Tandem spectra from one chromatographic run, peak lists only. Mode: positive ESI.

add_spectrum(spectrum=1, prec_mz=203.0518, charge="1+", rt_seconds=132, mz_array=[158.1633, 185.1619, 172.1464, 143.0911, 133.1342, 175.0207, 125.1522, 146.1190, 113.1050, 157.1641], intensity_array=[100.0, 90.6, 89.8, 59.8, 27.7, 15.4, 13.5, 13.1, 10.2, 10.1])

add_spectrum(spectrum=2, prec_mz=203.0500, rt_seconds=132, mz_array=[185.1952, 143.1112, 158.2044, 172.1708, 100.1225, 113.0832, 174.9460, 83.0291, 157.1762, 186.1562], intensity_array=[100.0, 91.6, 62.1, 53.7, 27.0, 14.3, 12.2, 11.2, 10.8, 8.9])

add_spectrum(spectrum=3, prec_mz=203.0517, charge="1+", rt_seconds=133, mz_array=[185.1562, 158.1352, 143.0951, 172.1431, 116.1498, 100.0423, 125.1444, 133.0976, 115.1209, 175.0950], intensity_array=[100.0, 60.8, 59.3, 57.1, 44.3, 33.0, 28.6, 21.9, 20.5, 11.5])

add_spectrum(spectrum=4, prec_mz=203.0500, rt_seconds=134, mz_array=[172.1707, 185.0255, 143.0620, 100.1360, 133.1201, 125.1275, 114.1468, 150.0753, 175.1019, 159.0539], intensity_array=[100.0, 99.4, 88.2, 69.8, 40.0, 25.0, 20.8, 16.0, 15.7, 9.8])

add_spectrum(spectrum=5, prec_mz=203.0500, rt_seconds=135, mz_array=[185.1481, 143.0804, 158.1519, 171.9432, 116.0598, 125.1293, 160.1678, 86.1224, 144.1277, 159.2089], intensity_array=[100.0, 92.3, 88.4, 69.8, 64.2, 43.7, 16.1, 8.0, 5.0, 3.5])

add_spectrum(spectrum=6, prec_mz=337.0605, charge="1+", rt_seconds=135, mz_array=[203.0939, 247.0969, 204.0155, 217.1118, 279.1183, 175.0856, 233.1218, 293.1563, 221.0843, 291.1249], intensity_array=[100.0, 86.8, 65.9, 60.5, 58.9, 22.6, 18.7, 12.3, 11.1, 10.5])

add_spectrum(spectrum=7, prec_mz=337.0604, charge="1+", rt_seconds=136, mz_array=[203.0966, 247.1133, 204.0134, 217.0850, 279.1275, 175.0598, 233.0848, 293.1360, 221.0714, 291.1317], intensity_array=[100.0, 88.9, 71.9, 62.1, 61.3, 23.2, 19.9, 12.2, 11.4, 10.2])

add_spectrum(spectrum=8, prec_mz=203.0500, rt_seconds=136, mz_array=[100.0820, 143.1863, 158.0583, 116.0576, 172.0916, 185.0603, 126.1681, 175.1273, 113.9626, 125.1503], intensity_array=[100.0, 95.9, 68.1, 64.6, 56.8, 48.5, 36.9, 29.1, 19.5, 14.2])

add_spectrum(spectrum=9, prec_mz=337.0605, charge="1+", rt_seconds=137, mz_array=[203.0839, 247.1155, 204.0147, 217.0610, 279.1250, 175.0488, 233.0828, 293.1441, 221.0931, 291.1096], intensity_array=[100.0, 86.9, 66.7, 61.2, 60.1, 22.2, 21.1, 12.2, 12.1, 9.2])

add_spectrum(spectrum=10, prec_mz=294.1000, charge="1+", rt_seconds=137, mz_array=[160.0928, 161.0699, 132.1135, 248.1575, 133.1006, 247.1564], intensity_array=[100.0, 68.2, 17.3, 10.6, 9.3, 6.8])

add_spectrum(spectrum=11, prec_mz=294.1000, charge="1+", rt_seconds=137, mz_array=[160.0742, 161.0734, 132.0786, 248.1506, 247.1412, 133.1130], intensity_array=[100.0, 57.1, 17.0, 9.4, 7.6, 6.8])

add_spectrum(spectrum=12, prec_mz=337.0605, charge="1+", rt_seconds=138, mz_array=[203.0816, 247.1235, 204.0223, 217.0826, 279.1195, 175.0588, 233.0747, 221.0932, 293.1500, 291.0813], intensity_array=[100.0, 85.4, 68.5, 61.7, 59.7, 20.3, 17.3, 11.4, 10.7, 8.8])

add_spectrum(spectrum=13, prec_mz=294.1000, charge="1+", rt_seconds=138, mz_array=[160.1156, 161.0630, 132.1013, 248.1481, 133.1122, 247.1356], intensity_array=[100.0, 69.5, 17.6, 9.5, 8.2, 6.1])

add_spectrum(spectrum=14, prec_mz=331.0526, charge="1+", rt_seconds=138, mz_array=[287.0975, 269.1570, 225.1290, 313.1779, 273.1422, 271.1586, 198.0090, 285.2519, 255.0432], intensity_array=[100.0, 26.8, 11.6, 7.4, 5.8, 3.9, 3.7, 2.4, 2.0])

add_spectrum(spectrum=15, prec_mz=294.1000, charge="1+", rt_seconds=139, mz_array=[160.0698, 161.0350, 132.0838, 248.0957, 133.0712, 247.1409], intensity_array=[100.0, 72.7, 17.1, 10.6, 9.4, 5.8])

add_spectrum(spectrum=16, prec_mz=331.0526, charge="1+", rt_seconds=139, mz_array=[287.1440, 269.1831, 225.1691, 273.2414, 271.1794, 285.1928, 251.1261, 198.0282], intensity_array=[100.0, 19.6, 10.6, 5.4, 3.9, 3.0, 3.0, 2.8])

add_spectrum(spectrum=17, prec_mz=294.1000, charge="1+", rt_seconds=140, mz_array=[160.0855, 161.0866, 132.1016, 248.1585, 133.0850, 247.1237], intensity_array=[100.0, 69.6, 19.6, 12.0, 9.7, 5.1])

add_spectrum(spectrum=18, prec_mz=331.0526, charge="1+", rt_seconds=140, mz_array=[287.1270, 269.1460, 225.1004, 273.1795, 271.1495, 253.0463, 198.0464], intensity_array=[100.0, 24.8, 10.3, 4.3, 4.1, 2.4, 2.4])

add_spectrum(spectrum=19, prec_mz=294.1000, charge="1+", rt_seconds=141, mz_array=[160.0612, 161.0391, 132.0753, 248.1173, 133.0672, 247.1479], intensity_array=[100.0, 53.9, 16.3, 7.8, 7.2, 6.0])

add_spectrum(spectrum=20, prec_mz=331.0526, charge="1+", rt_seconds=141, mz_array=[287.1045, 269.1518, 225.2448, 271.1393, 273.1241, 198.1054, 251.0698, 285.3220], intensity_array=[100.0, 34.8, 10.6, 4.9, 3.9, 3.6, 2.5, 2.5])

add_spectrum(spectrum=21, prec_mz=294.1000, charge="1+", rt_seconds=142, mz_array=[160.0917, 161.0733, 132.0860, 248.1334, 133.0821, 247.1413], intensity_array=[100.0, 54.5, 15.6, 9.2, 6.4, 6.3])

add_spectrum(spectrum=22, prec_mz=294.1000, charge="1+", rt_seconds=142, mz_array=[160.1247, 161.0973, 132.1332, 248.2435, 133.1182, 247.1996], intensity_array=[100.0, 80.7, 18.2, 11.9, 9.7, 5.5])

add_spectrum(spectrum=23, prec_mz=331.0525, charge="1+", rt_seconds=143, mz_array=[287.1415, 269.1434, 225.0639, 271.1367, 273.2740, 253.0680, 251.2080, 313.3419], intensity_array=[100.0, 25.8, 10.4, 4.4, 3.8, 3.2, 2.8, 2.3])

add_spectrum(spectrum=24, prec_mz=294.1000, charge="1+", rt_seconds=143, mz_array=[160.1199, 161.0525, 132.1073, 248.1244, 133.0895, 247.1266], intensity_array=[100.0, 65.1, 17.4, 9.1, 8.2, 6.5])

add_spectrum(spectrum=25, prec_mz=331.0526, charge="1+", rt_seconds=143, mz_array=[287.1555, 269.1018, 225.0885, 273.1801, 271.1519, 252.9288], intensity_array=[100.0, 26.3, 11.6, 5.9, 3.9, 2.0])

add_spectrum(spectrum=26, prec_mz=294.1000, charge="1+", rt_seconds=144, mz_array=[160.0635, 161.0330, 132.0523, 248.1362, 133.0837, 247.1328], intensity_array=[100.0, 85.4, 19.8, 11.9, 11.1, 5.8])

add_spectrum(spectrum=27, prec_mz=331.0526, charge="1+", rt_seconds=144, mz_array=[287.1451, 269.0903, 225.1494, 271.1927, 273.1824, 251.2111, 207.1246, 298.7653], intensity_array=[100.0, 31.8, 14.3, 3.5, 3.4, 3.1, 2.5, 2.2])

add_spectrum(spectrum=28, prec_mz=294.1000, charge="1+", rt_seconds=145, mz_array=[160.0951, 161.0809, 132.1280, 248.1766, 247.1534, 133.1306], intensity_array=[100.0, 48.6, 18.9, 7.8, 7.6, 6.0])

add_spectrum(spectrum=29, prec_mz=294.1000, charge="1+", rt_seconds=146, mz_array=[160.0665, 161.0706, 132.0733, 248.1016, 133.1102, 247.1530], intensity_array=[100.0, 70.8, 19.1, 9.5, 8.5, 6.6])

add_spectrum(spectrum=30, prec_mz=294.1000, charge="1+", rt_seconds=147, mz_array=[160.1083, 161.1006, 132.1226, 248.1831, 133.1466, 247.1615], intensity_array=[100.0, 77.9, 18.0, 11.5, 10.0, 5.7])

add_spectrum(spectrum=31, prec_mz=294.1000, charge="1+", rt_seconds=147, mz_array=[160.0627, 161.0410, 132.0841, 248.1288, 133.0834, 247.1329], intensity_array=[100.0, 68.2, 18.6, 10.9, 9.2, 6.8])

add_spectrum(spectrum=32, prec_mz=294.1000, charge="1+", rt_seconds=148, mz_array=[160.0676, 161.0673, 132.1047, 248.1477, 133.1218, 247.1541], intensity_array=[100.0, 74.9, 17.4, 10.7, 10.3, 6.4])

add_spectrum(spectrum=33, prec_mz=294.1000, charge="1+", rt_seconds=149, mz_array=[160.0703, 161.0396, 132.0794, 248.1207, 133.0793, 247.0737], intensity_array=[100.0, 73.9, 18.3, 10.8, 9.0, 5.2])

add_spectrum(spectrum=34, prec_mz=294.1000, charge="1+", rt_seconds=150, mz_array=[160.0484, 161.0132, 132.0619, 247.1129, 248.0688, 133.0932], intensity_array=[100.0, 50.9, 17.5, 8.3, 8.0, 6.9])

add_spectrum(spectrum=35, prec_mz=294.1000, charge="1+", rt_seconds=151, mz_array=[160.0500, 161.0664, 132.1067, 248.1509, 133.1009, 247.1383], intensity_array=[100.0, 72.4, 16.7, 11.3, 9.2, 6.2])

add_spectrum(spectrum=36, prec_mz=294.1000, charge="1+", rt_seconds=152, mz_array=[160.0735, 161.0644, 132.0761, 248.1481, 133.0857, 247.0821], intensity_array=[100.0, 70.6, 18.0, 10.1, 8.7, 5.7])

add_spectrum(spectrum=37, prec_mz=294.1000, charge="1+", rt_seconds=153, mz_array=[160.0744, 161.0618, 132.1064, 248.1413, 247.1391, 133.0934], intensity_array=[100.0, 56.7, 17.2, 7.6, 7.3, 7.3])

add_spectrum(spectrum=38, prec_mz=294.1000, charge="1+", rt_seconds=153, mz_array=[160.1191, 161.0867, 132.1006, 248.1400, 247.1458, 133.1232], intensity_array=[100.0, 57.1, 17.9, 9.7, 7.2, 6.5])

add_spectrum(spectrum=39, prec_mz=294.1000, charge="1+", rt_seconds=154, mz_array=[160.0831, 161.0757, 132.0749, 248.1557, 133.1072, 247.1590], intensity_array=[100.0, 75.3, 17.5, 11.8, 9.6, 5.3])

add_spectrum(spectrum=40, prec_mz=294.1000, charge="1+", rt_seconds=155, mz_array=[160.0899, 161.0660, 132.0928, 248.1688, 133.0827, 247.1489], intensity_array=[100.0, 78.4, 19.0, 12.1, 10.7, 5.5])

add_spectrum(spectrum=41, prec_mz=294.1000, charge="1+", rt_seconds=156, mz_array=[160.0469, 161.0439, 132.1232, 248.1572, 247.1085, 133.0658], intensity_array=[100.0, 53.7, 18.4, 9.3, 8.3, 7.2])

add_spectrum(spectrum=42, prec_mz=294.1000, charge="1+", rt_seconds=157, mz_array=[160.0966, 161.0619, 132.1197, 248.1625, 133.1132, 247.1642], intensity_array=[100.0, 57.7, 15.9, 9.5, 8.3, 7.4])

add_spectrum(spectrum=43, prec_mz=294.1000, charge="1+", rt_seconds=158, mz_array=[160.0773, 161.0659, 132.1082, 248.1435, 133.0975, 247.1579], intensity_array=[100.0, 54.1, 17.7, 7.8, 7.4, 6.8])

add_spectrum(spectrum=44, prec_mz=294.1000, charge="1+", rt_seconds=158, mz_array=[160.0848, 161.0648, 132.0885, 248.1584, 133.1182, 247.1455], intensity_array=[100.0, 70.0, 18.7, 10.8, 9.0, 6.6])

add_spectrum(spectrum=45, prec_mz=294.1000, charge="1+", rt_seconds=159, mz_array=[160.0589, 161.0481, 132.1116, 248.1384, 133.0856, 247.1015], intensity_array=[100.0, 71.8, 16.6, 11.0, 8.9, 5.9])

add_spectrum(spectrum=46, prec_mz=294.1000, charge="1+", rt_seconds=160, mz_array=[160.0278, 161.0394, 132.0789, 248.1237, 247.1039, 133.0714], intensity_array=[100.0, 55.5, 18.1, 8.8, 7.4, 6.4])

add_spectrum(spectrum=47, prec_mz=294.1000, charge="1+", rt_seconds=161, mz_array=[160.0967, 161.0953, 132.1104, 248.1483, 133.1176, 247.1661], intensity_array=[100.0, 74.1, 19.2, 11.3, 9.7, 7.6])

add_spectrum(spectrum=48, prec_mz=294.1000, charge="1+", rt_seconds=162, mz_array=[160.0861, 161.0487, 132.0682, 248.1208, 133.0950, 247.1430], intensity_array=[100.0, 70.7, 16.6, 10.9, 8.6, 6.8])

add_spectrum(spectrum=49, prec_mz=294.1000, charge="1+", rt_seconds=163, mz_array=[160.0977, 161.0920, 132.0827, 248.1473, 133.0721, 247.1239], intensity_array=[100.0, 64.0, 16.8, 10.2, 8.3, 5.6])

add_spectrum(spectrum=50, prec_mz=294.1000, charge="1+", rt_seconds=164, mz_array=[160.0850, 161.0675, 132.0987, 248.1549, 247.1516, 133.1079], intensity_array=[100.0, 55.1, 16.9, 8.8, 8.0, 6.7])

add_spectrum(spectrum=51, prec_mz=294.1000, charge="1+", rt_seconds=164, mz_array=[160.0638, 161.0490, 132.0923, 248.1308, 133.0912, 247.1410], intensity_array=[100.0, 68.7, 19.7, 11.0, 9.0, 7.2])

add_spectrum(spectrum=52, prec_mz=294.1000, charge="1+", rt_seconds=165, mz_array=[160.0778, 161.0592, 132.0863, 248.1508, 133.0653, 247.1458], intensity_array=[100.0, 74.9, 17.6, 11.5, 9.2, 6.4])

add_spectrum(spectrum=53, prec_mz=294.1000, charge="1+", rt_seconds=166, mz_array=[160.0981, 161.0700, 132.0986, 248.1417, 133.0943, 247.1536], intensity_array=[100.0, 74.6, 17.9, 11.3, 10.8, 6.5])

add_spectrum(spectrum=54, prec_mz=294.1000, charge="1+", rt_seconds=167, mz_array=[160.0440, 161.0292, 132.0623, 247.0757, 133.0795, 248.1078], intensity_array=[100.0, 53.9, 15.7, 8.0, 7.3, 7.1])

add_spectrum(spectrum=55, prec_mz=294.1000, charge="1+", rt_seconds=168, mz_array=[160.0406, 161.0587, 132.0859, 248.1365, 133.0779, 247.1103], intensity_array=[100.0, 52.3, 18.2, 7.9, 6.9, 6.8])

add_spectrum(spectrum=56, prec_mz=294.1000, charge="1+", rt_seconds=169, mz_array=[160.0737, 161.0537, 132.1031, 248.1451, 133.1180, 247.1418], intensity_array=[100.0, 79.4, 18.0, 13.1, 11.0, 6.5])

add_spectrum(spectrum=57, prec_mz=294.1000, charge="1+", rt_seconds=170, mz_array=[160.0328, 161.0470, 132.1007, 248.1414, 133.0833, 247.0933], intensity_array=[100.0, 65.1, 17.4, 9.9, 8.5, 6.1])

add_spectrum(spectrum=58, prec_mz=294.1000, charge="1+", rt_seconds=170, mz_array=[160.0670, 161.0430, 132.0997, 248.0921, 133.0871, 247.1278], intensity_array=[100.0, 75.4, 18.0, 12.7, 10.5, 6.5])

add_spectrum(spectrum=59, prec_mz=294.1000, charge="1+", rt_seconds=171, mz_array=[160.1079, 161.0806, 132.1237, 248.1685, 133.1175, 247.1454], intensity_array=[100.0, 75.1, 18.3, 12.8, 9.8, 5.7])

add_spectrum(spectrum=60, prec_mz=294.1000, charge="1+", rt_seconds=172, mz_array=[160.0802, 161.0392, 132.0656, 248.1344, 247.1066, 133.0824], intensity_array=[100.0, 61.5, 17.0, 8.3, 7.8, 7.8])

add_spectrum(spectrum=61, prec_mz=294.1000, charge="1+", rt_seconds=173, mz_array=[160.0852, 161.0805, 132.1197, 248.1574, 247.1465, 133.1291], intensity_array=[100.0, 52.3, 16.0, 8.9, 7.9, 6.7])

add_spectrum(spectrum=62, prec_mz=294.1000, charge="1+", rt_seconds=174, mz_array=[160.0375, 161.0488, 132.0911, 248.1292, 133.0914, 247.1433], intensity_array=[100.0, 56.8, 16.0, 9.1, 7.3, 6.9])

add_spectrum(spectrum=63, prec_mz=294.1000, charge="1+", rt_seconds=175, mz_array=[160.1075, 161.0544, 132.0814, 248.1287, 133.0825, 247.0823], intensity_array=[100.0, 77.5, 17.0, 12.6, 10.4, 5.9])

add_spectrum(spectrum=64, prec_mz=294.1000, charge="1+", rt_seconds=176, mz_array=[160.1039, 161.0794, 132.1076, 248.1492, 133.1048, 247.1597], intensity_array=[100.0, 75.5, 19.6, 10.7, 9.8, 5.1])

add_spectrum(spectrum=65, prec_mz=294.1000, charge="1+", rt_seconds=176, mz_array=[160.1062, 161.0804, 132.0947, 248.1217, 247.1465, 133.1068], intensity_array=[100.0, 50.5, 18.0, 7.8, 7.8, 7.0])

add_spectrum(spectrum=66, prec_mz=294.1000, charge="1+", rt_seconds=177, mz_array=[160.1032, 161.0549, 132.1084, 248.1184, 247.1406, 133.0874], intensity_array=[100.0, 51.4, 17.0, 8.1, 6.5, 6.5])

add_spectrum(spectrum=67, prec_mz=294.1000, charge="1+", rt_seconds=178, mz_array=[160.0716, 161.0494, 132.1042, 248.1368, 247.1142, 133.0864], intensity_array=[100.0, 51.7, 17.7, 7.3, 7.1, 6.8])

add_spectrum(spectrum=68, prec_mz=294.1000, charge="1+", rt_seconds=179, mz_array=[160.0368, 161.0716, 132.1013, 248.1614, 247.1380, 133.0748], intensity_array=[100.0, 53.1, 17.3, 9.0, 7.8, 6.5])

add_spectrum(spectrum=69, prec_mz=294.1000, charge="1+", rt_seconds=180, mz_array=[160.1101, 161.0638, 132.0993, 248.1566, 133.0959, 247.1564], intensity_array=[100.0, 77.4, 17.3, 13.0, 9.0, 6.1])

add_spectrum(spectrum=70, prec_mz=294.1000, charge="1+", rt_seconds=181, mz_array=[160.0472, 161.0414, 132.1012, 248.1210, 133.1048, 247.1215], intensity_array=[100.0, 53.0, 17.6, 7.5, 7.3, 6.8])

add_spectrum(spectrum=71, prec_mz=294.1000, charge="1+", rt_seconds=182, mz_array=[160.0908, 161.0749, 132.0984, 248.1493, 133.0933, 247.1436], intensity_array=[100.0, 77.6, 18.8, 11.3, 10.3, 7.1])

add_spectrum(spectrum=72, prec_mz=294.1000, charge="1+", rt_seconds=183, mz_array=[160.0806, 161.0591, 132.0938, 133.1328, 248.1804, 247.1591], intensity_array=[100.0, 65.1, 17.4, 9.1, 8.7, 7.1])

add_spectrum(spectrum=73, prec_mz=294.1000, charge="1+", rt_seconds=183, mz_array=[160.0892, 161.0603, 132.0978, 248.1413, 133.1308, 247.1262], intensity_array=[100.0, 73.5, 16.7, 12.0, 9.6, 6.6])

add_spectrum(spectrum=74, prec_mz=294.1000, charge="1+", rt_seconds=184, mz_array=[160.0154, 161.0447, 132.0766, 247.1381, 248.1446, 133.0810], intensity_array=[100.0, 48.5, 16.8, 7.9, 7.8, 6.4])

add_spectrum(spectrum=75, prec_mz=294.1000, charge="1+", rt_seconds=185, mz_array=[160.0985, 161.0734, 132.0998, 248.1307, 133.1043, 247.1736], intensity_array=[100.0, 57.8, 16.7, 9.0, 6.7, 6.3])

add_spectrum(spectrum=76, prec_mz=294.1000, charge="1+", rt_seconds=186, mz_array=[160.0883, 161.0774, 132.1169, 248.1604, 133.1194, 247.1433], intensity_array=[100.0, 73.3, 17.4, 11.4, 10.9, 5.6])

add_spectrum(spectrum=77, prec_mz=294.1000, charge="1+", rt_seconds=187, mz_array=[160.0648, 161.0630, 132.1081, 248.1425, 133.0984, 247.1042], intensity_array=[100.0, 57.7, 18.5, 7.9, 7.8, 7.2])

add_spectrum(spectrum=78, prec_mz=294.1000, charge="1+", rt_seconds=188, mz_array=[160.0868, 161.0714, 132.0921, 248.1324, 247.1528], intensity_array=[100.0, 60.4, 20.2, 8.9, 8.5])

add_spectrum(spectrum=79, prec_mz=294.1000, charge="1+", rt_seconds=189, mz_array=[160.0742, 161.0429, 132.0841, 248.1308, 133.0497, 247.1163], intensity_array=[100.0, 75.6, 18.4, 11.5, 8.8, 5.9])

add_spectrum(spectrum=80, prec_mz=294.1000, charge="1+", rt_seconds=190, mz_array=[160.1154, 161.0869, 132.1227, 248.1761, 133.1286, 247.1310], intensity_array=[100.0, 72.9, 18.0, 10.9, 9.0, 6.0])

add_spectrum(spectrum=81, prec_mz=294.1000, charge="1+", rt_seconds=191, mz_array=[160.0723, 161.0569, 132.0597, 248.1378, 247.1414, 133.0771], intensity_array=[100.0, 53.1, 18.1, 8.4, 7.7, 6.9])

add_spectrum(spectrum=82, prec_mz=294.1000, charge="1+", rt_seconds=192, mz_array=[160.0635, 161.0437, 132.0839, 248.1431, 133.0655, 247.1398], intensity_array=[100.0, 64.3, 16.8, 10.4, 7.9, 7.6])

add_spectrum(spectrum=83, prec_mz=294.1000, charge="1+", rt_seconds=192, mz_array=[160.1388, 161.0844, 132.1251, 248.1727, 133.1100, 247.1746], intensity_array=[100.0, 71.1, 18.4, 11.3, 9.1, 6.1])

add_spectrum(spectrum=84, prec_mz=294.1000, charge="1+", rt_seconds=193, mz_array=[160.0614, 161.0590, 132.0937, 248.1443, 133.0952, 247.1539], intensity_array=[100.0, 64.9, 16.5, 10.4, 8.6, 7.4])

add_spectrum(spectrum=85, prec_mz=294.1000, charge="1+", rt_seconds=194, mz_array=[160.1074, 161.0663, 132.1041, 248.1851, 133.1138, 247.1275], intensity_array=[100.0, 74.8, 17.1, 11.7, 9.1, 5.9])

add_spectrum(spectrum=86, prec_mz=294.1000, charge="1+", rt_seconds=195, mz_array=[160.0662, 161.0677, 132.0912, 133.1005, 248.1925, 247.1513], intensity_array=[100.0, 56.8, 18.2, 8.3, 8.1, 8.0])

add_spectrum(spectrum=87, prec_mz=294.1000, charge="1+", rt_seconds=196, mz_array=[160.1268, 161.0891, 132.1157, 248.1709, 133.1162, 247.1932], intensity_array=[100.0, 67.0, 16.9, 12.0, 8.4, 6.4])

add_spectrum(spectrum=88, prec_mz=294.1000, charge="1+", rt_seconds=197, mz_array=[160.0529, 161.0589, 132.1045, 248.1340, 133.1103, 247.1394], intensity_array=[100.0, 73.3, 17.9, 11.7, 8.9, 6.1])

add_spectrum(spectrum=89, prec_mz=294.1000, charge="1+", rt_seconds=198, mz_array=[160.0681, 161.0410, 132.0896, 248.1363, 133.0789, 247.1193], intensity_array=[100.0, 64.8, 17.0, 9.7, 7.4, 6.0])

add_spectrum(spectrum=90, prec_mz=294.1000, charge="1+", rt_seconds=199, mz_array=[160.0592, 161.0362, 132.0904, 248.0939, 133.0680, 247.1098], intensity_array=[100.0, 82.1, 17.8, 13.3, 11.7, 7.3])

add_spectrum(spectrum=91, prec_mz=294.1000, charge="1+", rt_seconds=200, mz_array=[160.0953, 161.0537, 132.0835, 248.1393, 133.0848, 247.1528], intensity_array=[100.0, 62.7, 17.0, 9.5, 8.1, 6.8])

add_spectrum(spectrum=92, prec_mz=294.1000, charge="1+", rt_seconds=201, mz_array=[160.0940, 161.0673, 132.0922, 248.1087, 133.0593, 247.1419], intensity_array=[100.0, 71.1, 17.6, 12.5, 9.0, 5.3])

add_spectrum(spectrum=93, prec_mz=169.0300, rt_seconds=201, mz_array=[141.0475, 152.0294, 126.1269, 151.1111, 127.1501, 142.1499], intensity_array=[100.0, 37.4, 10.7, 7.2, 4.9, 3.9])

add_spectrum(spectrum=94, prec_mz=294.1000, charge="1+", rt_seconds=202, mz_array=[160.0573, 161.0585, 132.1064, 248.1244, 133.0914, 247.1301], intensity_array=[100.0, 56.5, 17.7, 8.9, 8.0, 6.6])

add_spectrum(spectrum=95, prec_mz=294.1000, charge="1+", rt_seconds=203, mz_array=[160.0591, 161.0493, 132.0628, 248.1335, 133.0767, 247.1346], intensity_array=[100.0, 65.0, 16.8, 9.6, 8.9, 7.7])

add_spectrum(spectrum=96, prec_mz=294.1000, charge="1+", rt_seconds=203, mz_array=[160.0869, 161.0644, 132.0948, 248.1216, 133.1094, 247.1690], intensity_array=[100.0, 78.8, 18.8, 12.0, 10.5, 6.5])

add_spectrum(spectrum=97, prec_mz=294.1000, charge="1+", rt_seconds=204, mz_array=[160.0790, 161.0428, 132.0834, 248.1326, 133.0903, 247.1151], intensity_array=[100.0, 77.0, 17.6, 12.3, 10.1, 6.2])

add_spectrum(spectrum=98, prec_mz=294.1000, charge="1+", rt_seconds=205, mz_array=[160.0464, 161.0545, 132.0880, 248.1404, 133.0766, 247.1196], intensity_array=[100.0, 76.7, 18.3, 9.7, 9.6, 7.4])

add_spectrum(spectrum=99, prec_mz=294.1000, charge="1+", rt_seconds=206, mz_array=[160.0544, 161.0444, 132.0727, 248.1195, 133.0645, 247.1044], intensity_array=[100.0, 72.4, 18.1, 11.2, 8.8, 5.8])

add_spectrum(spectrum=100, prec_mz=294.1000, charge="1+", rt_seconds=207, mz_array=[160.0702, 161.0639, 132.0910, 248.1497, 133.1017, 247.1657], intensity_array=[100.0, 73.0, 17.8, 11.6, 9.1, 6.9])

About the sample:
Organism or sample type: Homo sapiens
Mass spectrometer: LTQ Orbitrap Velos (Thermo Scientific)
Material: maternal plasma
Title: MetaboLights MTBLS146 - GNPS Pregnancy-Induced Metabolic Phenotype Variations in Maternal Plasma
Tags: Homo sapiens
